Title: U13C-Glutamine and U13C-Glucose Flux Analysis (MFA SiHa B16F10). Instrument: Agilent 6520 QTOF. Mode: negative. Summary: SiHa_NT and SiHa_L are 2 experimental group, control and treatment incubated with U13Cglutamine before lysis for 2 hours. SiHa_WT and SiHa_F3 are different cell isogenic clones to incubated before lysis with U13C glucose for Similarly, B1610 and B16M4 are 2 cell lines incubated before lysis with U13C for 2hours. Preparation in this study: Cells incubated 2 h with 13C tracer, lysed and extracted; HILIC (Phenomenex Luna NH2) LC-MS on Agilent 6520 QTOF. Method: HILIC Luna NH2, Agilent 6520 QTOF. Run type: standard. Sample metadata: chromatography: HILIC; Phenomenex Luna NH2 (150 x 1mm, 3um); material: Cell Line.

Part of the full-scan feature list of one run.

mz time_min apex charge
351.222 29.79 1.1e4 1
467.306 29.79 5.3e3 1
281.249 29.79 5.3e3 1
492.801 29.84 4.8e3 -
441.162 29.84 4.3e3 -
331.250 29.86 1.2e4 -
269.220 29.86 5.0e3 -
441.167 29.86 4.5e3 -
294.888 29.89 1.4e4 -
327.220 29.91 4.6e3 -
443.192 29.92 3.4e3 -
327.216 29.94 4.0e3 -
414.826 29.99 4.7e3 -
313.234 29.99 3.8e3 -
431.839 30.09 5.5e3 -
371.872 30.16 1.1e4 -
327.219 30.16 3.1e3 -
345.017 30.26 5.6e3 -
253.020 30.26 3.4e3 -
457.231 30.57 1.6e4 1
283.265 30.59 2.2e4 1
379.254 30.59 9.1e3 1
495.337 30.64 7.0e3 -
329.234 30.76 1.3e4 -
431.836 30.77 4.8e3 -
287.224 30.82 5.3e3 -
253.021 31.26 4.1e3 -
321.871 31.34 4.1e3 -
321.869 31.49 3.9e3 -
414.827 32.07 3.3e3 -
257.072 32.31 3.1e3 -
413.826 32.47 3.6e3 -
997.018 32.62 4.1e3 -
471.297 32.77 6.1e3 -
345.017 32.84 5.2e3 -
997.014 32.89 3.7e3 1
253.023 32.97 3.4e3 -
345.015 33.14 5.3e3 -
330.999 33.21 4.9e3 -
345.013 33.22 4.7e3 -
